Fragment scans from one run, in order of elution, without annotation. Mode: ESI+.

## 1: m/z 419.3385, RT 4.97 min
big peaks (over 40%): 149.0227
mid-size peaks (10 to 40%): 71.0867 / 127.1489 / 275.1632
small peaks (up to 10%): 57.0729 / 85.1023 / 121.0272 / 167.0318 / 293.1740 / 402.3668

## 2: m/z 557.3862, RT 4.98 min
big peaks (over 40%): 557.3906
mid-size peaks (10 to 40%): 71.0622
small peaks (up to 10%): 59.0612 / 59.0703 / 88.1144 / 257.2455 / 279.0843 / 279.1332 / 283.2568 / 283.2735 / 284.2682 / 371.2085 / 371.2371 / 468.3250 / 516.2837 / 540.1509 / 555.6721

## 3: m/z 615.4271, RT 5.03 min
big peaks (over 40%): 129.1011 / 615.4210
mid-size peaks (10 to 40%): 87.0557
small peaks (up to 10%): 598.5121

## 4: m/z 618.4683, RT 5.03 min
big peaks (over 40%): 618.4703
mid-size peaks (10 to 40%): 132.1379 / 340.3177 / 340.3588 / 340.3918 / 560.4654
small peaks (up to 10%): 71.0870 / 86.0983 / 88.1130 / 145.1081 / 149.0338 / 205.0872 / 277.2246 / 301.1448 / 455.3308 / 469.3837 / 514.4410 / 558.2731 / 560.4379 / 583.5038

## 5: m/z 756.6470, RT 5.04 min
big peaks (over 40%): 270.3166 / 366.4112 / 756.6358
mid-size peaks (10 to 40%): 366.3674 / 483.3337 / 615.4960
small peaks (up to 10%): 149.0222 / 284.3279 / 338.3419 / 338.3692 / 365.1257 / 365.1432 / 366.3269 / 413.2575 / 419.3238 / 478.3939 / 571.4025 / 639.4639 / 712.4915

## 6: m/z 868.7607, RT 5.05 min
big peaks (over 40%): 382.4387 / 868.7546
mid-size peaks (10 to 40%): 366.4106 / 683.5575
small peaks (up to 10%): 115.1159 / 215.1226 / 381.2459 / 385.2690 / 477.3634 / 478.3800 / 508.2530 / 661.5974 / 775.4922 / 781.5274 / 806.7761 / 808.5029 / 825.2500 / 851.5613

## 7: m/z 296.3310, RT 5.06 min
big peaks (over 40%): 149.0229
mid-size peaks (10 to 40%): 205.0854 / 279.1586 / 296.3317
small peaks (up to 10%): 121.0289

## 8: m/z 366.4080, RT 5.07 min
big peaks (over 40%): 88.1131
mid-size peaks (10 to 40%): 366.4074
small peaks (up to 10%): 88.0776 / 279.0903 / 284.2944 / 284.3299

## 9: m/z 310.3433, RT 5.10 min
big peaks (over 40%): 293.1817
mid-size peaks (10 to 40%): 149.0231 / 293.1428 / 293.2234
small peaks (up to 10%): 83.0838 / 88.1088 / 97.1032 / 191.1142 / 227.1220 / 247.1719 / 265.1761 / 275.1444

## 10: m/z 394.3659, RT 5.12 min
big peaks (over 40%): 394.3695
mid-size peaks (10 to 40%): 149.0232 / 150.0250 / 151.0279 / 376.3580 / 377.3261
small peaks (up to 10%): 57.0781 / 59.0609 / 71.0868 / 81.0686 / 85.1029 / 110.0618 / 114.1408 / 116.1451 / 152.0300 / 152.0400 / 168.0395 / 169.0464 / 195.1217 / 263.1722 / 271.9789 / 281.1564 / 282.1678 / 324.3626 / 336.3294 / 348.3629 / 349.3501 / 362.3494 / 377.2470 / 377.2727

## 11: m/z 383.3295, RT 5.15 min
big peaks (over 40%): 383.3290
mid-size peaks (10 to 40%): 301.1422
small peaks (up to 10%): 71.0920 / 81.0712 / 88.1107 / 97.0637 / 107.0486 / 109.0662 / 137.1337 / 159.1145 / 171.1086 / 195.1112 / 253.1856 / 323.2279 / 324.3301 / 338.3391 / 339.0054 / 365.3311 / 366.3502 / 366.3722

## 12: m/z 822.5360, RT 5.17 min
big peaks (over 40%): 184.0724 / 339.2965 / 340.2980 / 386.2624 / 453.1734 / 725.5114 / 804.5872
mid-size peaks (10 to 40%): 268.2043 / 340.2716 / 356.3821 / 385.2776 / 413.2531 / 432.3761 / 455.4704 / 623.5024 / 639.5076 / 724.5650 / 762.3289 / 804.5452

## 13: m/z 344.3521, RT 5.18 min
big peaks (over 40%): 327.0796 / 344.3530
mid-size peaks (10 to 40%): 282.3162 / 327.0082 / 327.3463
small peaks (up to 10%): 88.1130 / 89.0631 / 98.9835 / 102.1301 / 127.0772 / 133.0914 / 152.0557 / 152.0627 / 153.0721 / 164.0717 / 174.9868 / 175.0177 / 177.1156 / 181.0125 / 215.0237 / 228.0946 / 233.0370 / 250.9921 / 251.0338 / 251.0480 / 267.1360 / 267.1902 / 283.3263 / 284.1751 / 284.3274 / 303.1483 / 323.7175 / 327.1936 / 327.2169 / 327.2340

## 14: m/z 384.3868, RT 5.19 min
big peaks (over 40%): 384.3875
mid-size peaks (10 to 40%): 282.3147
small peaks (up to 10%): 59.0527 / 191.1740 / 296.2941 / 296.3281 / 298.3094 / 302.1487 / 310.3011 / 313.3181 / 324.3349 / 324.3584 / 326.3439 / 366.3190 / 366.3724 / 366.3893 / 366.4108 / 366.4297 / 367.3652

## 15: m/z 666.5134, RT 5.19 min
big peaks (over 40%): 608.4677 / 666.5164
mid-size peaks (10 to 40%): 551.5054 / 649.4055
small peaks (up to 10%): 88.1139 / 104.1066 / 129.0578 / 184.0687 / 301.1399 / 312.3221 / 371.3192 / 388.3664 / 425.4043 / 599.4937 / 606.3610

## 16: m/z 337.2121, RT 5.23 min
big peaks (over 40%): 59.0629 / 337.2150
small peaks (up to 10%): 57.0721 / 59.0871 / 71.0933 / 81.0723 / 83.0848 / 95.0867 / 109.1011 / 254.1488 / 279.0907

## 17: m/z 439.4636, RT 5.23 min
big peaks (over 40%): 439.4651
mid-size peaks (10 to 40%): 379.2896
small peaks (up to 10%): 58.0693 / 59.0624 / 88.1126 / 100.0795 / 100.1247 / 102.1317 / 140.1466 / 156.1420 / 169.0848 / 300.3214 / 352.3569 / 353.3737 / 366.3808 / 381.3893 / 389.3425 / 398.2929 / 421.3492 / 421.3716 / 421.4190 / 422.3918 / 422.4291

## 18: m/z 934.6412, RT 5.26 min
big peaks (over 40%): 934.6408
mid-size peaks (10 to 40%): 693.3665 / 749.4194
small peaks (up to 10%): 312.3649 / 415.1716 / 471.2454 / 527.2994 / 563.2233 / 581.2353 / 583.3602 / 599.5082 / 619.2941 / 637.3016 / 639.4202 / 675.3491 / 731.4117 / 787.4780 / 805.4837 / 843.5448 / 861.5522 / 874.4658 / 899.6312 / 917.6067

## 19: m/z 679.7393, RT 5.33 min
big peaks (over 40%): 340.3575
small peaks (up to 10%): 184.0718 / 312.3619 / 368.3888

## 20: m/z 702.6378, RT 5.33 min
big peaks (over 40%): 312.3622
mid-size peaks (10 to 40%): 184.0728
small peaks (up to 10%): 185.0754

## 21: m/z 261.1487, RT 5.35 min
big peaks (over 40%): 98.9763 / 139.9997 / 201.0245
mid-size peaks (10 to 40%): 99.9803 / 107.0857 / 140.9993 / 159.0046 / 160.0309 / 201.0645
small peaks (up to 10%): 88.1104 / 201.0855

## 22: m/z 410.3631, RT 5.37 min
big peaks (over 40%): 392.4239
mid-size peaks (10 to 40%): 322.3103 / 393.2946 / 393.3822
small peaks (up to 10%): 59.0638 / 132.1384 / 149.0226 / 150.0242 / 169.0344 / 282.3219 / 324.3710 / 336.3277 / 339.3290 / 340.3585 / 351.3311 / 364.3847 / 393.4129

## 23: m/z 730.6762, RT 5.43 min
big peaks (over 40%): 312.3625 / 340.3944
mid-size peaks (10 to 40%): 184.0707 / 284.3286 / 672.5439 / 730.6768
small peaks (up to 10%): 59.0652 / 109.1058 / 185.0833 / 264.2658 / 339.2836 / 339.3801 / 339.3944 / 391.2859 / 392.2849 / 492.4527 / 492.4715 / 510.4966 / 547.4750 / 654.5189 / 654.5468 / 654.5731 / 671.4456

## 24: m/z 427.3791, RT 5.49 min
big peaks (over 40%): 185.1139 / 409.4207 / 410.4098
mid-size peaks (10 to 40%): 59.0627 / 105.0312 / 121.1045 / 139.1071 / 315.2480 / 326.3770 / 367.3698 / 368.3490 / 369.3535 / 369.3863
small peaks (up to 10%): 60.0670 / 71.0867 / 74.0983 / 74.1068 / 85.1052 / 109.1012 / 121.0979 / 124.1178 / 149.0208 / 149.0660 / 203.1346 / 282.3163 / 283.3156 / 297.2340 / 297.2468 / 315.2717 / 327.3566 / 354.3742 / 368.3816 / 369.4164 / 382.3609 / 383.2114 / 410.3846

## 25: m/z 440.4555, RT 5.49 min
big peaks (over 40%): 440.4509
mid-size peaks (10 to 40%): 382.4049 / 422.4320 / 423.4249
small peaks (up to 10%): 57.0720 / 59.0630 / 71.0858 / 88.1153 / 113.1323 / 125.1002 / 135.1179 / 163.1533 / 180.9816 / 198.9863 / 199.1496 / 256.2602 / 282.3138 / 312.3645 / 326.3818 / 338.3726 / 354.3672 / 354.3862 / 405.3812 / 423.2426 / 423.3669 / 423.3960

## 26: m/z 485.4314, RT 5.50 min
big peaks (over 40%): 485.4280
mid-size peaks (10 to 40%): 59.0624 / 132.1384 / 384.3561 / 427.4343
small peaks (up to 10%): 312.3576 / 427.4124 / 467.3734 / 467.4583

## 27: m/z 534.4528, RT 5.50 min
big peaks (over 40%): 88.1123 / 534.4512
mid-size peaks (10 to 40%): 517.3443
small peaks (up to 10%): 88.0813 / 185.1549 / 307.1110 / 363.1802 / 439.1227 / 457.2882 / 461.2825 / 475.2847 / 475.3047

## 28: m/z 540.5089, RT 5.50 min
big peaks (over 40%): 540.5131
mid-size peaks (10 to 40%): 59.0624 / 326.3774 / 523.4825
small peaks (up to 10%): 88.1100 / 88.1136 / 89.1129 / 177.1088 / 191.1075 / 235.0923 / 253.1022 / 261.1118 / 264.2694 / 312.3561 / 312.3720 / 313.3719 / 463.3811 / 464.4365 / 487.4452 / 504.5700 / 505.5502 / 507.1144 / 522.4583 / 522.5536 / 523.3991 / 523.4403

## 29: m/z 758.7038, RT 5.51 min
big peaks (over 40%): 312.3618 / 368.3530
mid-size peaks (10 to 40%): 282.3156 / 758.6980
small peaks (up to 10%): 184.0687 / 308.3259 / 320.2891 / 326.3403 / 390.3351 / 391.3408 / 573.4763 / 617.4653

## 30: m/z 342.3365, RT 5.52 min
big peaks (over 40%): 282.3153 / 301.1409
mid-size peaks (10 to 40%): 58.0680
small peaks (up to 10%): 300.1892 / 324.3722 / 325.1876 / 325.2982

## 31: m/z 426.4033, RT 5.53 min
big peaks (over 40%): 59.0623 / 368.3503 / 408.4237 / 409.4067
mid-size peaks (10 to 40%): 282.3134 / 336.3714 / 373.3730 / 378.4141
small peaks (up to 10%): 93.0658 / 111.0817 / 139.1150 / 282.3323 / 296.3390 / 326.3493 / 328.3335 / 340.3601 / 340.3721 / 342.3259 / 342.3677 / 350.3821 / 354.3653 / 370.3496 / 384.3779 / 391.3806 / 408.3934 / 408.4636 / 409.3446 / 409.3660 / 409.4326

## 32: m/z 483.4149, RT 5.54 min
big peaks (over 40%): 264.2696 / 265.2707 / 465.4448 / 483.4135
mid-size peaks (10 to 40%): 59.0624 / 102.1225 / 129.0979 / 282.2849 / 382.4168 / 396.4201 / 447.4490 / 465.3499 / 465.4922 / 466.3979 / 466.4323 / 466.4634
small peaks (up to 10%): 130.0887 / 212.1259 / 448.4151 / 465.4078 / 466.4818

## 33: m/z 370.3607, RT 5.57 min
big peaks (over 40%): 370.3590
mid-size peaks (10 to 40%): 284.3213 / 328.3485
small peaks (up to 10%): 58.0683 / 70.0642 / 83.0837 / 102.0909 / 227.1287 / 272.2994 / 282.3156 / 283.3146 / 308.3198 / 310.3384 / 310.3572 / 312.3305 / 314.3146 / 324.3638 / 326.3376 / 327.3386 / 352.3595 / 352.3981 / 353.3203 / 353.3468

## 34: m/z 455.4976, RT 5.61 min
big peaks (over 40%): 354.3761 / 414.2679
mid-size peaks (10 to 40%): 88.1132 / 102.1290 / 283.2859 / 325.3680 / 368.3731 / 382.4074 / 413.2546 / 437.4016
small peaks (up to 10%): 59.0626 / 60.0851 / 111.0426 / 129.0555 / 284.2883 / 284.3109 / 293.1111 / 301.2903 / 324.3619 / 352.3513 / 397.3481 / 420.3817 / 437.2586 / 437.4328 / 437.4948 / 438.3943 / 438.4282 / 438.4533

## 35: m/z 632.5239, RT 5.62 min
big peaks (over 40%): 354.3713
mid-size peaks (10 to 40%): 102.1276
small peaks (up to 10%): 149.0209 / 279.1495 / 312.3459 / 326.3769 / 353.4015 / 363.1753 / 576.4193

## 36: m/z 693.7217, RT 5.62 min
big peaks (over 40%): 184.0731 / 354.3721
mid-size peaks (10 to 40%): 185.0740 / 382.4039 / 550.4916 / 578.5280 / 693.7249
small peaks (up to 10%): 282.2812 / 284.2910 / 301.1415 / 312.3622 / 326.3412 / 326.3746 / 340.3548 / 355.3806 / 368.3813 / 413.2613 / 414.2629 / 415.2672 / 415.2827 / 676.5305

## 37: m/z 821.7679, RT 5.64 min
big peaks (over 40%): 468.4037
mid-size peaks (10 to 40%): 636.5102 / 821.7671
small peaks (up to 10%): 184.0726 / 207.9918 / 299.3604 / 312.3647 / 374.3400 / 375.3433 / 429.2369 / 431.4256 / 469.3381 / 561.5221 / 561.5486 / 622.4896 / 649.5046 / 723.5566 / 723.5991 / 734.4768 / 763.5452 / 763.6213 / 803.6047

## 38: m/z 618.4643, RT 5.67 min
big peaks (over 40%): 618.4644
mid-size peaks (10 to 40%): 88.1129 / 562.4006
small peaks (up to 10%): 340.3993 / 616.4996

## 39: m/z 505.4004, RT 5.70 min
big peaks (over 40%): 505.4027
mid-size peaks (10 to 40%): 59.0632
small peaks (up to 10%): 282.3191 / 298.3494 / 324.3264 / 429.3878 / 447.4030 / 447.4277

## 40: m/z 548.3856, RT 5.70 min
big peaks (over 40%): 475.2967
mid-size peaks (10 to 40%): 363.1715 / 419.2392 / 472.4147 / 490.4259 / 531.4045
small peaks (up to 10%): 88.1137 / 102.1323 / 105.0005 / 251.0468 / 282.3199 / 307.1118 / 324.3270 / 492.3270 / 530.4855 / 548.3812

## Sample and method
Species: Mus musculus
Treatment: high-fat diet, diet reversed to control
Material: sciatic nerve
Strain: C57BL/6
Time: 24 weeks of age
Dataset: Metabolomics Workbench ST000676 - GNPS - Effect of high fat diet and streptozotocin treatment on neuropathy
